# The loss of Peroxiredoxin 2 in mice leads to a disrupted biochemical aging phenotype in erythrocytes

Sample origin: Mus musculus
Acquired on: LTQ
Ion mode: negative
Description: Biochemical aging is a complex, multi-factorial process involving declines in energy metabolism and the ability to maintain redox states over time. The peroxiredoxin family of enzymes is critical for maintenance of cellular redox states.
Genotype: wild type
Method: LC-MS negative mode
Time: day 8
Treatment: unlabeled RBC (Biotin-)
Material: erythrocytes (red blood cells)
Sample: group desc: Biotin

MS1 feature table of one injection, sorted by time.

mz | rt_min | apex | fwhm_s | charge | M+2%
500.9 | 6.31 | 1.4e3 | 3 | - | -
440.5 | 6.32 | 5.5e3 | 6 | - | -
405.8 | 6.32 | 1.7e3 | 4 | - | -
376.8 | 6.32 | 1.7e3 | 3 | - | -
436.7 | 6.32 | 1.4e3 | 5 | - | -
458.7 | 6.32 | 1.4e3 | 4 | - | -
514.2 | 6.32 | 1.3e3 | 4 | - | -
463.3 | 6.32 | 1.2e3 | 3 | - | -
392.2 | 6.32 | 1.2e3 | 2 | - | -
600.6 | 6.32 | 1.1e3 | 3 | - | -
396.7 | 6.33 | 2.6e3 | 3 | - | -
471.3 | 6.33 | 2.6e3 | 2 | - | -
428.8 | 6.33 | 2.1e3 | 5 | - | -
900.5 | 6.33 | 1.3e3 | 4 | - | -
614.5 | 6.33 | 1.2e3 | 6 | - | -
583.1 | 6.33 | 1.1e3 | 4 | - | -
418.5 | 6.33 | 4.5e3 | 4 | - | -
356.6 | 6.33 | 4.1e3 | 8 | - | -
460.6 | 6.33 | 3.4e3 | 6 | - | -
387.6 | 6.33 | 3.2e3 | 4 | 1 | -
466.2 | 6.33 | 1.9e3 | 3 | - | -
617.1 | 6.33 | 1.7e3 | 2 | - | -
586.2 | 6.33 | 1.7e3 | 4 | - | -
477.0 | 6.33 | 1.5e3 | 6 | - | -
674.6 | 6.33 | 1.2e3 | 5 | - | -
178.2 | 6.34 | 4.4e3 | 5 | - | -
236.3 | 6.34 | 3.1e3 | 5 | - | -
240.1 | 6.34 | 2.7e3 | 4 | - | -
326.3 | 6.34 | 2.6e3 | 4 | - | -
309.3 | 6.34 | 2.5e3 | 8 | - | -
378.0 | 6.34 | 2.4e3 | 7 | - | -
438.8 | 6.34 | 2.1e3 | 3 | - | -
424.6 | 6.34 | 2.0e3 | 5 | - | -
523.8 | 6.34 | 1.7e3 | 6 | - | -
524.6 | 6.34 | 1.6e3 | 4 | - | -
543.9 | 6.34 | 1.4e3 | 3 | - | -
493.5 | 6.34 | 1.4e3 | 3 | - | -
704.1 | 6.34 | 1.3e3 | 1 | - | -
308.5 | 6.34 | 1.2e3 | 6 | - | -
573.5 | 6.34 | 1.1e3 | 2 | - | -
290.2 | 6.34 | 1.1e3 | 1 | - | -
476.2 | 6.34 | 1.1e3 | 5 | - | -
564.5 | 6.35 | 3.0e3 | 3 | - | -
378.5 | 6.35 | 2.9e3 | 3 | - | -
429.4 | 6.35 | 2.4e3 | 8 | - | -
459.5 | 6.35 | 2.3e3 | 3 | - | -
218.3 | 6.35 | 2.3e3 | 8 | - | -
427.0 | 6.35 | 2.2e3 | 4 | 1 | -
350.7 | 6.35 | 2.2e3 | 4 | - | -
400.1 | 6.35 | 1.8e3 | 5 | - | -
435.5 | 6.35 | 1.7e3 | 4 | - | -
425.9 | 6.35 | 1.7e3 | 3 | - | -
321.5 | 6.35 | 1.6e3 | 3 | - | -
307.2 | 6.35 | 1.6e3 | 4 | - | -
490.9 | 6.35 | 1.5e3 | 5 | - | -
286.5 | 6.36 | 5.5e3 | 8 | - | -
223.1 | 6.36 | 3.6e3 | 11 | - | -
328.8 | 6.36 | 2.9e3 | 8 | - | -
637.2 | 6.36 | 2.6e3 | 3 | - | -
426.5 | 6.36 | 2.3e3 | 4 | - | -
546.7 | 6.36 | 1.6e3 | 3 | - | -
568.7 | 6.36 | 1.6e3 | 5 | - | -
376.4 | 6.36 | 1.5e3 | 5 | - | -
444.8 | 6.36 | 1.4e3 | 3 | - | -
824.6 | 6.36 | 1.4e3 | 3 | - | -
469.2 | 6.36 | 1.4e3 | 3 | - | -
519.7 | 6.36 | 1.1e3 | 2 | - | -
448.7 | 6.36 | 1.1e3 | 2 | - | -
389.4 | 6.36 | 1.1e3 | 2 | - | -
228.3 | 6.36 | 1.5e4 | 5 | - | -
273.0 | 6.36 | 2.9e3 | 4 | - | -
413.4 | 6.36 | 2.3e3 | 3 | - | -
394.6 | 6.36 | 2.2e3 | 5 | - | -
484.6 | 6.36 | 2.1e3 | 9 | - | -
688.9 | 6.36 | 1.5e3 | 4 | - | -
470.5 | 6.36 | 1.4e3 | 2 | - | -
706.7 | 6.36 | 1.1e3 | 4 | - | -
346.4 | 6.36 | 1.1e3 | 2 | - | -
242.4 | 6.37 | 5.1e3 | 10 | - | -
258.3 | 6.37 | 3.5e3 | 3 | - | -
417.1 | 6.37 | 3.0e3 | 5 | - | -
589.7 | 6.37 | 2.3e3 | 4 | - | -
617.6 | 6.37 | 1.8e3 | 3 | - | -
366.1 | 6.37 | 1.6e3 | 2 | - | -
485.6 | 6.37 | 1.6e3 | 3 | - | -
372.1 | 6.37 | 1.5e3 | 2 | - | -
352.3 | 6.37 | 1.5e3 | 2 | - | -
450.9 | 6.37 | 1.3e3 | 3 | - | -
650.2 | 6.37 | 1.3e3 | 4 | - | -
502.5 | 6.38 | 3.6e3 | 2 | - | -
288.2 | 6.38 | 2.1e3 | 4 | - | -
616.3 | 6.38 | 1.6e3 | 3 | - | -
489.6 | 6.38 | 1.5e3 | 3 | - | -
508.7 | 6.38 | 1.3e3 | 3 | - | -
462.6 | 6.38 | 1.3e3 | 4 | - | -
457.3 | 6.38 | 1.1e3 | 5 | - | -
234.1 | 6.38 | 2.4e3 | 9 | - | -
367.8 | 6.38 | 2.0e3 | 4 | - | -
348.1 | 6.38 | 1.9e3 | 2 | - | -
410.3 | 6.38 | 1.8e3 | 1 | - | -
471.9 | 6.38 | 1.6e3 | 3 | - | -
422.8 | 6.38 | 1.4e3 | 4 | - | -
434.4 | 6.38 | 1.1e3 | 6 | - | -
524.2 | 6.39 | 2.6e3 | 3 | - | -
339.7 | 6.39 | 2.1e3 | 2 | - | -
430.5 | 6.39 | 1.8e3 | 4 | - | -
357.4 | 6.39 | 1.7e3 | 2 | - | -
432.0 | 6.39 | 1.7e3 | 4 | - | -
397.5 | 6.39 | 1.5e3 | 2 | - | -
331.3 | 6.39 | 1.5e3 | 6 | - | -
490.6 | 6.39 | 1.2e3 | 5 | - | -
533.1 | 6.39 | 1.1e3 | 4 | - | -
244.3 | 6.40 | 5.8e3 | 8 | - | -
267.2 | 6.40 | 3.1e3 | 12 | - | -
333.3 | 6.40 | 3.0e3 | 3 | - | -
396.2 | 6.40 | 2.2e3 | 3 | - | -
263.5 | 6.40 | 1.9e3 | 5 | - | -
501.8 | 6.40 | 1.8e3 | 7 | - | -
393.8 | 6.40 | 1.2e3 | 3 | - | -
449.6 | 6.40 | 1.1e3 | 2 | - | -
507.7 | 6.40 | 1.1e3 | 5 | - | -
156.2 | 6.41 | 3.4e3 | 4 | - | -
351.3 | 6.41 | 2.9e3 | 2 | - | -
473.1 | 6.41 | 2.4e3 | 3 | - | -
390.8 | 6.41 | 1.8e3 | 3 | - | -
339.3 | 6.41 | 1.8e3 | 10 | - | -
480.0 | 6.41 | 1.7e3 | 8 | - | -
457.7 | 6.41 | 1.5e3 | 4 | - | -
474.3 | 6.41 | 1.4e3 | 4 | - | -
578.5 | 6.41 | 1.3e3 | 5 | - | -
366.5 | 6.41 | 1.2e3 | 3 | - | -
491.7 | 6.41 | 1.2e3 | 2 | - | -
546.4 | 6.41 | 1.1e3 | 1 | - | -
572.6 | 6.41 | 1.1e3 | 5 | - | -
223.0 | 6.41 | 3.4e3 | 16 | - | -
586.9 | 6.41 | 2.0e3 | 1 | - | -
478.8 | 6.41 | 1.9e3 | 7 | - | -
432.8 | 6.41 | 1.8e3 | 3 | - | -
494.7 | 6.41 | 1.7e3 | 5 | - | -
438.6 | 6.41 | 1.7e3 | 3 | - | -
376.0 | 6.41 | 1.6e3 | 5 | - | -
341.4 | 6.41 | 1.5e3 | 3 | - | -
419.4 | 6.41 | 1.3e3 | 3 | - | -
510.7 | 6.41 | 1.3e3 | 5 | - | -
473.5 | 6.41 | 1.2e3 | 3 | - | -
385.0 | 6.41 | 1.1e3 | 4 | - | -
232.1 | 6.42 | 1.3e4 | 50 | - | -
364.2 | 6.42 | 1.2e4 | 8 | - | -
104.2 | 6.42 | 1.1e4 | 8 | - | -
155.2 | 6.42 | 9.5e3 | 7 | - | -
177.1 | 6.42 | 8.8e3 | 10 | - | -
230.0 | 6.42 | 8.7e3 | 12 | - | -
301.1 | 6.42 | 8.6e3 | 4 | - | -
274.9 | 6.42 | 7.6e3 | 6 | 1 | -
132.2 | 6.42 | 7.1e3 | 6 | - | -
147.1 | 6.42 | 6.7e3 | 17 | - | -
197.2 | 6.42 | 6.3e3 | 5 | - | -
209.1 | 6.42 | 6.1e3 | 6 | - | -
274.1 | 6.42 | 5.3e3 | 10 | - | -
363.2 | 6.42 | 5.0e3 | 6 | - | -
338.0 | 6.42 | 4.4e3 | 3 | - | -
239.1 | 6.42 | 4.3e3 | 5 | - | -
327.0 | 6.42 | 4.3e3 | 6 | - | -
299.3 | 6.42 | 4.1e3 | 7 | - | -
192.2 | 6.42 | 3.9e3 | 11 | - | -
224.1 | 6.42 | 3.7e3 | 5 | - | -
142.2 | 6.42 | 3.3e3 | 5 | - | -
379.1 | 6.42 | 3.1e3 | 6 | - | -
313.3 | 6.42 | 3.1e3 | 2 | - | -
265.2 | 6.42 | 2.3e3 | 6 | - | -
544.3 | 6.42 | 1.9e3 | 3 | - | -
361.7 | 6.42 | 1.8e3 | 3 | - | -
367.3 | 6.42 | 1.7e3 | 6 | - | -
423.4 | 6.42 | 1.6e3 | 2 | - | -
412.8 | 6.42 | 1.6e3 | 7 | - | -
516.5 | 6.42 | 1.3e3 | 5 | - | -
344.6 | 6.42 | 1.3e3 | 3 | - | -
408.7 | 6.42 | 1.2e3 | 5 | - | -
574.7 | 6.42 | 1.2e3 | 4 | - | -
199.2 | 6.43 | 1.5e4 | 9 | - | -
241.2 | 6.43 | 1.4e4 | 9 | - | -
102.2 | 6.43 | 1.3e4 | 10 | - | -
131.2 | 6.43 | 8.4e3 | 8 | - | -
136.2 | 6.43 | 8.1e3 | 12 | - | -
201.3 | 6.43 | 7.9e3 | 2 | - | -
233.1 | 6.43 | 5.2e3 | 10 | - | -
273.0 | 6.43 | 4.8e3 | 5 | - | -
176.1 | 6.43 | 4.8e3 | 4 | - | -
126.2 | 6.43 | 3.5e3 | 5 | - | -
237.1 | 6.43 | 3.1e3 | 7 | - | -
379.5 | 6.43 | 2.3e3 | 6 | - | -
110.2 | 6.43 | 2.2e3 | 4 | - | -
289.1 | 6.43 | 2.2e3 | 5 | - | -
418.0 | 6.43 | 2.2e3 | 6 | - | -
238.3 | 6.43 | 1.9e3 | 2 | - | -
332.7 | 6.43 | 1.8e3 | 6 | - | -
358.9 | 6.43 | 1.5e3 | 3 | - | -
500.8 | 6.43 | 1.3e3 | 3 | - | -
476.2 | 6.43 | 1.2e3 | 3 | - | -
353.2 | 6.43 | 1.1e3 | 2 | - | -
